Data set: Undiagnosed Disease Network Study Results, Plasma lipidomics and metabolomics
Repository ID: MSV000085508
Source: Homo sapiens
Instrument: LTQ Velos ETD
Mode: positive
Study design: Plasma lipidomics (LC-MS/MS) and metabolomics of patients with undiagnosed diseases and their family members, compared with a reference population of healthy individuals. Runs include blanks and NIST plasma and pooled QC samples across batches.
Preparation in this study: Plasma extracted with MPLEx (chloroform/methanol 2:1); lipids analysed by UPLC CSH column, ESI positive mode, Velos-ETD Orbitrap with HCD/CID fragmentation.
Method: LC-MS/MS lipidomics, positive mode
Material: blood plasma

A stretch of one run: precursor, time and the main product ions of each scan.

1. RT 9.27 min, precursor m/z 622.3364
peak_list = [(562.409, 100), (563.350, 21), (184.064, 18), (604.461, 16), (506.349, 13), (503.256, 10), (605.527, 8), (561.760, 8), (613.740, 7), (603.467, 7), (587.422, 5), (459.293, 5), (340.363, 3), (564.517, 3)]

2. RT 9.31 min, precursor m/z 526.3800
peak_list = [(184.073, 100), (104.107, 43), (185.076, 39), (526.376, 32), (186.077, 27), (105.110, 13), (508.366, 13)]

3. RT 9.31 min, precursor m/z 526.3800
peak_list = [(508.396, 100), (507.460, 51), (184.072, 26), (185.071, 9), (186.146, 4), (509.423, 3), (506.440, 3)]

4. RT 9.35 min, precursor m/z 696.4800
peak_list = [(309.278, 100), (133.086, 16), (638.344, 11), (184.073, 8), (637.341, 5)]

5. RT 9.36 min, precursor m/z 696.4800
peak_list = [(679.560, 100), (664.627, 73), (309.286, 33), (638.452, 32), (678.670, 13), (637.505, 10), (566.374, 3), (636.423, 3)]

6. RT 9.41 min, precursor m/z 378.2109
peak_list = [(360.330, 100), (361.234, 68), (99.107, 52), (115.135, 42), (359.377, 38), (97.106, 37), (157.045, 32), (113.107, 32), (141.151, 24), (111.051, 22), (248.220, 20), (343.271, 17), (318.252, 14), (121.072, 14), (195.166, 13), (171.223, 12), (155.089, 11), (159.171, 10), (117.126, 9), (315.292, 9), (151.170, 9), (196.197, 9), (243.219, 8), (137.121, 8), (304.321, 8), (231.207, 8), (290.148, 8), (219.164, 8), (193.053, 7), (109.132, 7), (274.013, 7), (332.294, 7), (319.227, 7), (320.197, 7), (91.115, 7), (295.144, 7)]

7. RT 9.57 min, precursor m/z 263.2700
peak_list = [(132.138, 100), (245.226, 14), (245.153, 8), (104.992, 8), (245.116, 4), (109.101, 4), (123.080, 4), (217.122, 4), (203.106, 3), (137.096, 3), (217.158, 3), (123.116, 3)]

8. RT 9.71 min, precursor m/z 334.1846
peak_list = [(317.173, 100), (316.229, 72), (97.081, 31), (113.123, 24), (171.209, 24), (169.084, 22), (115.091, 20), (111.109, 20), (299.271, 15), (167.038, 15), (109.128, 15), (99.059, 14), (149.157, 14), (274.180, 13), (139.083, 12), (157.096, 12), (123.144, 12), (141.147, 12), (215.227, 11), (271.290, 8), (257.097, 8), (298.232, 8), (153.020, 8), (204.204, 8), (173.178, 8), (131.129, 7), (288.268, 7), (155.104, 7), (201.232, 7), (151.136, 6), (164.188, 5), (291.948, 5), (127.127, 5), (315.105, 5), (187.224, 5), (276.229, 5)]

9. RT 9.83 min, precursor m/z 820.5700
peak_list = [(650.552, 100), (184.031, 81), (720.602, 79), (770.745, 29), (802.688, 21), (788.663, 14), (803.673, 4), (496.379, 3)]

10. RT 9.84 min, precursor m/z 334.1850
peak_list = [(317.221, 100), (316.267, 60), (171.205, 28), (169.133, 24), (99.114, 20), (157.127, 19), (115.090, 19), (109.082, 18), (299.265, 17), (306.347, 15), (271.103, 15), (149.033, 14), (167.139, 14), (274.338, 13), (123.136, 13), (111.114, 11), (215.276, 10), (260.319, 9), (187.119, 9), (298.260, 9), (141.139, 8), (165.132, 8), (247.109, 7), (267.248, 7), (159.108, 7), (151.112, 6), (153.109, 6), (292.284, 6), (155.121, 6), (276.066, 5), (178.149, 5), (193.138, 5), (259.026, 5), (229.157, 5), (194.164, 4), (227.114, 4)]

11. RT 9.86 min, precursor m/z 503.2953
peak_list = [(485.308, 100), (309.269, 38), (486.264, 33), (467.423, 33), (443.286, 14), (415.355, 12), (457.387, 9), (327.214, 8), (445.342, 7), (459.336, 7), (311.315, 6), (281.277, 5), (401.390, 5), (371.323, 5), (373.305, 5), (468.421, 4), (399.169, 4), (419.440, 4), (369.333, 4), (449.366, 4), (494.249, 3), (375.243, 3), (313.131, 3), (305.271, 3), (333.326, 3)]

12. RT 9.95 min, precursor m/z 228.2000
peak_list = [(211.186, 100), (193.237, 92), (175.170, 45), (210.210, 19), (170.087, 5), (129.109, 3), (95.129, 3)]
